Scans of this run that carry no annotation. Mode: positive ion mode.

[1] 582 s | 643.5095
177.087 [100]
193.118 [46]
337.233 [43]
497.379 [16]
178.093 [10]
209.151 [7]
194.117 [5]
179.100 [4]

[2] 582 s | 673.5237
177.086 [100]
193.120 [34]
265.175 [29]
337.235 [20]
353.270 [13]
267.114 [7]
219.105 [7]
177.001 [6]
205.189 [6]
497.370 [6]
671.779 [6]
577.410 [6]
485.298 [5]
281.205 [5]
388.247 [5]
239.094 [5]
266.179 [5]
215.047 [5]
195.126 [5]
109.098 [5]
178.078 [5]
595.525 [4]
203.183 [4]
567.352 [4]
509.380 [4]
119.091 [4]
145.088 [4]
441.293 [4]

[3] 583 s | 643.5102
177.088 [100]
193.118 [64]
337.233 [35]
338.239 [9]
497.383 [9]

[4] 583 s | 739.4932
739.493 [100]
701.438 [33]
567.320 [23]
239.101 [14]
681.447 [14]
624.382 [12]
575.441 [12]
486.829 [11]
569.324 [11]
309.138 [11]
511.261 [10]
263.134 [10]
679.442 [10]
386.228 [9]
737.444 [9]
167.053 [9]
481.373 [9]
625.389 [9]
736.490 [9]
304.192 [9]
291.127 [9]
159.967 [8]
179.117 [8]
226.256 [8]
486.973 [8]
282.056 [8]
702.411 [7]
149.130 [7]
143.106 [7]
677.407 [7]
109.086 [7]
410.351 [7]
666.250 [7]
272.896 [6]
219.137 [6]
567.205 [6]

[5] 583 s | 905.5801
905.570 [100]
627.289 [51]
567.263 [36]
626.274 [23]
903.547 [15]
628.290 [10]
628.315 [10]
903.612 [9]
553.247 [9]
149.132 [7]
901.591 [7]
607.262 [7]
568.275 [7]
903.656 [7]
903.100 [7]
675.474 [6]
902.080 [6]
416.042 [6]
268.133 [5]
701.555 [5]
444.313 [5]
595.244 [5]
530.687 [5]
580.251 [5]
863.310 [5]
739.461 [5]
830.563 [5]
689.421 [5]
859.686 [5]
735.488 [4]
628.409 [4]
387.192 [4]
623.239 [4]
678.283 [4]
886.580 [4]
715.293 [4]

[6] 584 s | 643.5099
177.086 [100]
337.232 [55]
193.122 [38]
338.237 [12]
178.090 [11]
287.211 [8]
181.120 [8]
497.389 [8]
209.156 [8]
302.134 [8]
353.261 [8]
641.413 [7]
597.510 [6]
249.154 [6]
193.098 [6]
343.025 [6]
238.101 [5]
409.317 [5]
265.176 [5]
498.376 [5]
353.080 [4]
579.403 [4]
474.066 [4]

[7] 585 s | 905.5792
905.580 [100]
627.280 [69]
626.300 [27]
631.250 [24]
567.251 [19]
901.589 [19]
902.138 [18]
168.089 [17]
604.553 [17]
303.176 [16]
227.181 [16]
903.561 [16]
903.168 [15]
233.177 [15]
229.157 [15]
885.568 [14]
201.047 [12]
718.490 [12]
844.585 [12]
798.031 [11]
626.262 [10]
261.224 [10]
625.267 [10]
313.111 [10]
630.268 [10]
184.080 [10]
568.289 [10]
165.093 [10]
847.629 [10]
603.545 [9]
566.259 [9]
628.277 [9]
902.602 [9]
268.817 [9]
884.551 [9]
525.242 [9]

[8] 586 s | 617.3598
219.175 [100]
220.180 [39]
351.128 [37]
540.004 [20]
333.115 [17]
333.139 [16]
335.100 [15]
569.293 [13]
336.122 [13]
352.129 [12]
349.120 [9]
163.106 [9]
334.110 [8]
455.987 [8]
259.168 [8]
476.006 [8]
558.014 [7]
475.188 [7]
289.125 [7]
125.991 [7]
349.162 [7]
332.136 [6]
433.166 [6]
321.112 [6]
476.176 [6]
289.947 [6]
174.850 [6]
318.085 [6]
551.299 [6]
575.206 [6]
290.129 [6]
570.299 [5]
437.141 [5]
231.104 [5]
207.004 [5]
527.164 [5]

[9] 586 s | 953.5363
563.227 [100]
619.291 [63]
731.414 [39]
564.220 [34]
675.356 [34]
620.294 [22]
732.432 [22]
163.110 [20]
676.354 [18]
729.299 [18]
415.173 [14]
733.447 [10]
677.347 [9]
108.052 [8]
785.350 [7]
471.257 [7]
416.184 [6]
621.298 [6]
730.287 [6]
881.464 [6]
147.078 [6]
513.270 [5]
149.041 [5]
872.564 [5]
472.236 [5]
248.126 [5]
823.388 [5]
564.156 [4]
569.349 [4]
217.117 [4]
565.239 [4]
415.097 [4]
394.193 [4]

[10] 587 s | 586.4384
474.309 [100]
418.248 [41]
475.314 [40]
530.370 [39]
362.188 [17]
586.436 [12]
531.373 [11]
419.255 [8]
476.329 [5]
532.375 [5]
306.130 [5]

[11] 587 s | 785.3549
563.221 [100]
107.048 [52]
564.225 [49]
219.177 [37]
163.109 [30]
415.170 [21]
619.297 [20]
184.071 [20]
267.120 [18]
108.053 [15]
565.232 [14]
255.117 [14]
250.115 [13]
620.296 [11]
157.063 [10]
587.449 [10]
121.064 [10]
249.115 [10]
297.114 [10]
530.392 [9]
205.123 [9]
297.202 [8]
769.345 [8]
189.093 [7]
768.297 [7]
619.873 [7]
621.329 [7]
563.142 [6]
411.260 [6]
471.235 [5]
767.387 [5]

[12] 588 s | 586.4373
474.313 [100]
418.249 [63]
530.379 [36]
475.323 [23]
419.261 [19]
362.183 [19]
558.011 [15]
475.986 [12]
306.132 [12]
531.373 [12]
559.020 [11]
586.440 [11]
352.945 [8]
282.155 [8]
363.183 [7]
351.953 [7]
419.300 [7]
477.992 [7]
418.351 [6]
558.050 [6]
418.163 [5]
476.330 [5]
475.272 [5]
543.334 [5]
532.388 [5]
373.957 [5]
457.965 [5]
393.972 [4]
329.959 [4]
476.303 [4]
325.219 [4]
474.229 [4]

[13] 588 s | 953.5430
563.228 [100]
619.291 [89]
675.352 [76]
163.108 [61]
564.230 [53]
731.418 [53]
732.420 [49]
620.293 [35]
471.238 [35]
415.172 [32]
676.376 [32]
149.053 [17]
566.262 [13]
324.188 [12]
621.228 [11]
518.215 [11]
732.341 [11]
751.324 [11]
733.411 [10]
729.286 [10]
711.282 [10]
217.105 [9]
569.342 [9]
890.591 [9]
215.133 [9]
712.268 [8]
936.537 [8]
565.256 [8]
342.353 [8]
565.219 [7]
767.355 [7]
879.477 [7]
494.335 [7]
205.114 [6]
404.178 [6]
563.034 [6]

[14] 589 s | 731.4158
163.110 [100]
731.423 [84]
149.059 [38]
409.264 [28]
251.137 [21]
727.464 [21]
303.116 [19]
279.140 [17]
563.234 [15]
391.266 [15]
206.128 [15]
147.087 [13]
417.173 [13]
521.412 [12]
202.071 [12]
239.259 [11]
453.171 [10]
409.356 [10]
392.244 [10]
558.345 [10]
674.673 [10]
205.121 [9]
255.281 [9]
605.449 [9]
569.303 [9]
699.377 [9]
569.328 [8]
566.207 [8]
565.383 [8]
728.581 [7]
570.345 [7]
297.146 [6]
331.327 [5]

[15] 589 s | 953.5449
563.221 [100]
619.298 [56]
620.299 [49]
564.237 [48]
731.416 [41]
732.416 [39]
675.354 [37]
163.112 [32]
619.261 [32]
205.118 [19]
676.354 [16]
767.331 [15]
415.166 [15]
361.143 [12]
433.261 [10]
287.158 [10]
470.688 [9]
301.224 [9]
675.261 [9]
565.237 [9]
950.604 [8]
333.278 [8]
157.104 [8]
622.297 [8]
729.304 [8]
415.135 [8]
767.523 [8]
621.325 [7]
712.281 [7]
622.327 [7]
569.321 [7]
376.124 [7]
823.426 [6]
732.325 [6]
856.797 [6]
346.211 [6]

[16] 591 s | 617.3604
219.175 [100]
333.115 [19]
351.122 [16]
356.230 [9]
337.130 [9]
259.173 [9]
261.155 [8]
532.279 [7]
220.177 [7]
352.125 [7]
493.187 [7]
335.089 [7]
203.138 [7]
319.075 [7]
122.859 [6]
315.113 [6]
508.240 [6]
377.126 [6]
393.935 [6]
413.972 [6]
477.206 [6]
595.287 [6]
496.204 [5]
241.898 [5]
273.102 [5]
354.132 [5]
570.298 [5]
391.116 [5]
477.769 [5]
540.023 [5]
289.124 [5]
436.205 [4]
415.986 [4]
449.192 [4]
347.682 [4]
333.085 [4]

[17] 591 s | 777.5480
777.554 [100]
775.534 [42]
285.094 [33]
184.070 [19]
717.524 [19]
219.146 [12]
175.072 [12]
221.080 [11]
281.055 [11]
190.131 [11]
386.238 [10]
279.111 [10]
735.583 [9]
535.124 [9]
159.081 [9]
432.085 [9]
267.089 [9]
583.435 [9]
651.502 [9]
757.631 [9]
352.233 [9]
177.095 [8]
775.625 [8]
469.343 [8]
561.414 [8]
285.008 [8]
605.408 [8]
222.076 [8]
223.043 [8]
356.077 [8]
204.041 [7]
341.159 [7]
358.071 [7]
409.360 [7]
774.629 [7]
357.058 [7]

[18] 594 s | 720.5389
720.546 [100]
608.407 [42]
609.416 [30]
496.289 [21]
548.392 [21]
324.139 [18]
549.395 [15]
610.414 [15]
262.137 [13]
307.191 [12]
235.111 [10]
365.161 [9]
251.178 [9]
242.117 [9]
207.173 [8]
497.270 [8]
305.944 [8]
287.140 [8]
266.993 [7]
442.127 [7]
279.145 [7]
391.245 [7]
359.275 [7]
287.202 [7]
390.258 [7]
231.217 [7]
408.271 [7]
437.266 [7]
498.292 [7]
452.295 [6]
680.625 [6]
174.131 [6]
351.085 [6]
393.267 [6]
471.720 [6]
700.187 [6]

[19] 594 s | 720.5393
720.537 [100]
608.412 [38]
496.288 [36]
609.420 [28]
549.399 [13]
332.112 [11]
495.242 [11]
522.320 [10]
324.147 [10]
406.020 [10]
218.151 [9]
455.280 [9]
622.459 [9]
675.252 [9]
381.378 [9]
160.078 [9]
348.144 [9]
579.413 [9]
232.121 [8]
109.100 [8]
228.950 [8]
454.299 [8]
660.540 [7]
497.283 [7]
607.371 [7]
430.167 [7]
267.062 [7]
717.549 [7]
225.175 [7]
229.124 [7]
392.270 [7]
611.424 [6]
390.253 [6]
157.064 [6]
506.281 [6]
502.720 [6]

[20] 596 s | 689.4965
689.492 [100]
577.371 [42]
465.236 [21]
353.115 [13]
578.385 [13]
219.176 [7]
229.064 [6]
409.703 [6]
355.128 [6]
475.041 [6]
650.666 [6]
242.059 [6]
117.069 [6]
187.142 [6]
543.075 [6]
313.268 [6]
521.368 [6]
309.148 [5]
513.052 [5]
646.980 [5]
686.454 [5]
163.118 [5]
467.255 [5]
579.501 [5]
267.003 [5]
466.250 [5]
223.060 [5]
163.005 [5]
282.252 [5]
593.384 [5]
157.100 [4]
583.806 [4]
293.188 [4]
554.484 [4]
572.049 [4]
577.318 [4]

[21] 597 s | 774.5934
774.593 [100]
511.356 [86]
219.172 [61]
391.298 [32]
512.372 [27]
184.076 [24]
513.368 [22]
497.338 [21]
555.406 [19]
267.087 [19]
249.083 [18]
555.433 [18]
715.492 [18]
195.011 [17]
363.276 [15]
117.084 [14]
95.081 [14]
276.059 [14]
191.174 [13]
245.019 [13]
281.059 [13]
772.529 [12]
336.292 [11]
741.422 [11]
179.176 [11]
166.093 [11]
285.088 [10]
194.125 [10]
541.373 [10]
355.072 [10]
557.434 [10]
266.081 [10]
351.257 [10]
220.184 [10]
392.009 [10]
593.457 [10]

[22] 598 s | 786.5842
786.588 [100]
184.075 [20]
784.562 [13]
678.453 [9]
178.099 [8]
275.204 [7]
672.454 [7]
509.026 [6]
674.446 [6]
784.501 [6]
563.226 [6]
675.459 [6]
780.761 [6]
677.999 [6]
785.021 [6]
562.328 [6]
478.237 [5]
563.341 [5]
730.513 [5]
439.303 [5]
212.091 [5]
321.158 [5]
532.240 [5]
548.409 [5]
707.524 [5]
222.135 [5]
380.165 [5]
547.287 [5]
333.197 [5]
561.314 [4]
207.082 [4]
246.153 [4]
784.108 [4]
673.358 [4]
617.375 [4]
286.160 [3]

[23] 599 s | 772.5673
772.569 [100]
391.288 [64]
219.174 [38]
138.063 [29]
166.100 [23]
218.037 [23]
519.358 [23]
511.359 [21]
164.107 [19]
669.873 [18]
335.224 [18]
322.152 [18]
319.177 [17]
299.131 [16]
176.990 [14]
232.951 [14]
194.123 [13]
553.412 [13]
661.741 [13]
251.154 [12]
133.969 [12]
137.133 [12]
184.072 [12]
660.437 [12]
322.217 [11]
353.928 [11]
345.995 [11]
551.276 [11]
279.152 [10]
731.501 [10]
475.093 [10]
413.310 [10]
458.281 [10]
385.279 [10]
392.286 [10]
300.154 [9]

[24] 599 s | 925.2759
355.072 [100]
359.032 [56]
299.057 [54]
429.089 [43]
648.187 [33]
281.049 [30]
357.067 [30]
341.019 [28]
360.027 [26]
356.077 [25]
646.176 [19]
445.126 [19]
297.086 [18]
285.010 [18]
223.065 [17]
923.578 [15]
430.090 [15]
790.564 [13]
342.011 [12]
361.009 [12]
371.098 [12]
430.055 [11]
225.044 [11]
355.140 [11]
359.001 [11]
647.215 [11]
649.208 [10]
923.355 [10]
179.107 [9]
358.070 [9]
372.002 [9]
493.058 [9]
147.064 [9]
563.078 [9]
301.062 [9]
589.064 [8]

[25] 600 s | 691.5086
691.506 [100]
689.493 [29]
579.389 [20]
580.384 [8]
577.372 [7]
465.240 [7]
467.251 [4]
135.119 [3]
578.390 [3]
175.146 [3]
506.316 [3]
189.016 [3]
173.136 [3]
393.356 [2]
466.255 [2]
579.329 [2]
559.374 [2]
518.307 [2]
267.118 [2]
236.103 [2]
440.956 [2]
459.307 [2]
689.437 [2]
234.131 [2]
179.142 [2]
215.877 [2]
467.212 [2]
469.255 [2]
688.426 [2]
580.495 [2]
335.114 [2]
575.436 [2]
467.296 [2]
411.288 [2]
211.042 [1]
592.271 [1]

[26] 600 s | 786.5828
786.587 [100]
784.570 [15]
674.450 [14]
675.461 [6]
207.100 [6]
676.463 [5]
214.138 [4]
247.167 [4]
678.466 [4]
784.125 [4]
444.701 [4]
463.275 [4]
249.896 [3]
783.523 [3]
580.081 [3]
633.222 [3]
433.215 [3]
699.446 [3]
651.456 [3]
332.257 [3]
192.160 [3]
784.491 [3]
449.815 [3]
561.289 [3]
549.038 [3]
207.141 [3]
258.879 [3]
438.082 [3]
450.205 [3]
139.114 [2]
486.243 [2]
672.437 [2]
562.338 [2]
564.221 [2]
725.486 [2]
267.126 [2]

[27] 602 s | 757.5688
757.564 [100]
645.443 [11]
515.376 [8]
431.247 [6]
543.382 [5]
646.469 [5]
691.498 [5]
561.980 [4]
235.142 [4]
165.088 [4]
554.111 [3]
224.010 [3]
675.953 [3]
690.507 [3]
534.325 [3]
602.447 [3]
479.257 [3]
561.381 [3]
646.434 [3]
398.390 [3]
544.944 [3]
755.622 [3]
285.192 [3]
424.137 [3]
729.366 [3]
516.393 [3]
615.570 [3]
616.504 [3]
366.768 [3]
611.839 [2]
658.529 [2]
645.494 [2]
432.219 [2]
432.276 [2]
589.165 [2]
377.228 [2]

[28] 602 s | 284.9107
215.888 [100]
202.869 [44]
210.881 [32]
230.867 [31]
232.869 [30]
117.958 [30]
233.901 [23]
238.889 [21]
203.893 [20]
217.881 [20]
126.968 [18]
220.867 [17]
189.126 [17]
204.863 [17]
116.969 [16]
211.879 [16]
129.068 [15]
231.864 [15]
115.964 [15]
229.865 [14]
183.039 [14]
206.175 [14]
213.894 [13]
216.888 [13]
185.879 [13]
223.877 [12]
222.863 [11]
220.835 [10]
212.878 [10]
160.059 [10]
192.875 [10]
243.857 [9]
135.971 [9]
235.898 [9]
244.008 [9]
228.889 [9]

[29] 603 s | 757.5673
757.569 [100]
645.445 [22]
544.362 [14]
370.271 [9]
417.244 [8]
690.490 [8]
755.629 [8]
244.008 [7]
692.505 [7]
184.069 [7]
268.129 [6]
685.529 [6]
251.242 [6]
646.441 [6]
733.488 [6]
169.098 [6]
192.990 [6]
403.253 [6]
647.484 [5]
117.960 [5]
564.374 [5]
574.973 [5]
653.525 [5]
653.958 [5]
671.959 [5]
753.619 [5]
481.092 [4]
754.520 [4]
415.230 [4]
488.381 [4]
691.522 [4]
701.590 [4]
516.382 [4]
237.185 [4]
533.324 [4]
755.467 [4]

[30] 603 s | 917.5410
917.540 [100]
620.263 [60]
533.219 [41]
535.235 [41]
901.540 [40]
621.265 [38]
534.210 [34]
534.266 [30]
590.197 [29]
474.198 [29]
551.253 [27]
594.276 [26]
593.282 [25]
649.188 [25]
562.259 [24]
588.227 [23]
523.208 [22]
899.528 [22]
533.193 [21]
506.232 [20]
430.257 [20]
589.169 [20]
589.214 [19]
900.530 [18]
536.254 [18]
593.238 [17]
640.354 [16]
415.191 [16]
648.187 [16]
518.145 [15]
506.153 [15]
315.133 [15]
605.234 [15]
641.227 [15]
537.214 [14]
840.540 [14]

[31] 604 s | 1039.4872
871.560 [100]
872.572 [80]
593.272 [27]
871.629 [18]
533.260 [16]
594.276 [14]
873.586 [13]
595.295 [9]
391.017 [9]
874.583 [8]
480.087 [8]
372.089 [7]
592.267 [7]
871.423 [7]
731.111 [7]
128.963 [6]
500.181 [5]
591.298 [5]
651.963 [5]
593.148 [5]
593.217 [5]
699.250 [5]
348.906 [4]
872.444 [4]
960.151 [4]
534.258 [4]
873.530 [4]
861.837 [4]

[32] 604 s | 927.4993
589.166 [100]
648.182 [83]
649.190 [67]
591.170 [49]
646.186 [46]
651.190 [43]
587.169 [34]
647.183 [33]
590.171 [27]
685.272 [20]
603.528 [18]
571.221 [18]
141.064 [18]
249.257 [16]
164.964 [16]
783.377 [15]
924.608 [15]
645.191 [14]
573.165 [14]
850.062 [13]
328.953 [13]
217.103 [13]
650.182 [12]
555.222 [12]
346.159 [12]
570.232 [12]
879.524 [11]
924.785 [11]
358.057 [10]
223.059 [10]
429.089 [10]
586.157 [9]
632.740 [9]
519.149 [9]
497.741 [9]
619.170 [9]

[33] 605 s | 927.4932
648.194 [100]
650.179 [48]
649.193 [46]
589.167 [34]
590.175 [34]
646.184 [32]
587.175 [27]
287.011 [17]
650.980 [17]
651.190 [15]
593.012 [15]
148.081 [15]
432.077 [14]
573.181 [13]
666.483 [13]
647.190 [13]
356.073 [12]
541.105 [11]
870.431 [11]
588.165 [11]
586.517 [10]
648.089 [10]
925.556 [10]
516.157 [10]
591.175 [10]
629.230 [10]
415.352 [9]
515.145 [9]
587.108 [9]
685.267 [9]
652.683 [9]
195.066 [8]
525.325 [8]
591.298 [8]
568.197 [8]
652.171 [8]

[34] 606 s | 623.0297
540.008 [100]
623.034 [84]
477.989 [40]
558.020 [35]
393.969 [26]
475.995 [24]
415.974 [22]
541.007 [22]
455.986 [21]
395.963 [12]
413.978 [11]
351.962 [7]
477.003 [6]
331.951 [6]
478.973 [6]
311.941 [6]
125.990 [6]
269.934 [5]
329.958 [5]
289.939 [5]
290.932 [5]
559.023 [4]
373.959 [4]
414.962 [4]
353.958 [4]
191.959 [4]
621.427 [4]

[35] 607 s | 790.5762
790.581 [100]
786.581 [24]
617.409 [17]
663.424 [13]
205.121 [12]
787.576 [11]
731.500 [11]
788.790 [10]
678.461 [9]
184.068 [9]
115.966 [9]
292.067 [9]
116.970 [8]
131.070 [8]
245.085 [8]
733.590 [8]
549.398 [8]
715.471 [7]
355.140 [7]
460.254 [7]
679.450 [7]
263.077 [7]
442.940 [7]
309.093 [7]
675.424 [7]
788.586 [7]
730.534 [7]
344.186 [6]
503.363 [6]
788.382 [6]
235.107 [6]
470.238 [6]
497.307 [6]
547.345 [6]
735.500 [6]
787.042 [6]

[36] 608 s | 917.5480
589.244 [100]
917.541 [34]
552.272 [21]
534.227 [20]
675.282 [19]
648.194 [18]
590.252 [18]
530.233 [16]
529.212 [16]
676.285 [15]
477.212 [12]
531.032 [12]
591.244 [12]
783.619 [12]
502.234 [11]
657.557 [11]
623.219 [11]
610.263 [11]
533.276 [10]
636.221 [9]
503.191 [9]
265.113 [9]
579.271 [9]
589.085 [9]
560.362 [9]
746.997 [9]
883.683 [8]
382.193 [8]
552.229 [8]
839.484 [8]
901.538 [8]
562.302 [8]
386.113 [8]
913.456 [8]
562.257 [7]
914.953 [7]

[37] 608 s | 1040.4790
871.565 [100]
872.569 [61]
873.589 [28]
534.265 [27]
593.281 [18]
959.633 [17]
571.370 [16]
594.269 [15]
533.218 [13]
960.649 [12]
878.076 [11]
894.571 [11]
961.492 [10]
595.284 [9]
870.785 [9]
427.194 [8]
533.256 [8]
592.242 [6]
877.018 [6]
779.070 [5]
872.030 [5]

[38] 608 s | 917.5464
589.242 [100]
917.539 [53]
590.254 [41]
529.233 [35]
676.279 [33]
675.275 [30]
400.263 [25]
887.522 [22]
530.221 [22]
913.634 [22]
593.276 [21]
592.276 [21]
589.193 [21]
401.239 [18]
502.214 [18]
590.182 [18]
488.195 [18]
561.252 [18]
557.235 [18]
562.245 [16]
534.247 [14]
607.397 [14]
793.994 [14]
871.578 [14]
914.666 [14]
590.324 [13]
900.558 [13]
586.364 [13]
597.221 [13]
155.080 [13]
915.685 [12]
532.196 [12]
592.178 [12]
649.178 [12]
523.286 [11]
534.213 [11]

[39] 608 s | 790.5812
790.574 [100]
184.074 [29]
787.549 [21]
786.565 [18]
409.176 [17]
496.106 [13]
521.315 [12]
425.123 [12]
788.060 [11]
660.493 [11]
770.486 [10]
567.273 [10]
648.199 [10]
505.060 [10]
215.084 [9]
241.090 [9]
623.308 [9]
356.080 [9]
607.261 [9]
678.437 [9]
261.127 [8]
618.414 [8]
679.476 [8]
693.472 [8]
787.063 [8]
504.241 [8]
749.340 [8]
705.360 [7]
395.346 [7]
267.097 [7]
788.574 [7]
441.193 [7]
678.890 [7]
788.494 [7]
577.332 [7]
367.251 [6]

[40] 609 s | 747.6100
747.613 [100]
744.529 [26]
745.572 [23]
117.959 [20]
229.135 [14]
279.015 [14]
111.074 [13]
273.103 [13]
660.304 [12]
745.647 [12]
204.045 [11]
439.199 [11]
481.152 [10]
745.524 [10]
682.878 [10]
225.164 [10]
434.191 [9]
263.237 [9]
681.266 [9]
250.131 [9]
267.165 [9]
119.953 [9]
665.885 [8]
307.257 [8]
173.096 [8]
135.118 [7]
665.974 [7]
423.060 [7]
738.634 [6]
445.169 [6]
613.465 [6]
533.032 [6]
481.103 [5]
659.480 [5]
350.128 [5]
743.513 [5]

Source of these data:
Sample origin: Trachymyrmex septentrionalis fungus garden (with Leucoagaricus fungus)
Mass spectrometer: maXis
Method: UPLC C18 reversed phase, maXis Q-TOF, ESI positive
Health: healthy
Setting: Florida (colony collection site)
Latitude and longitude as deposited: 30.34 N, 84.25 W
Material: fungus garden
Extract: dichloromethane-methanol 2:1
Dataset: Fungus-growing T. septentrionalis Gardens Extracts LC-MS/MS
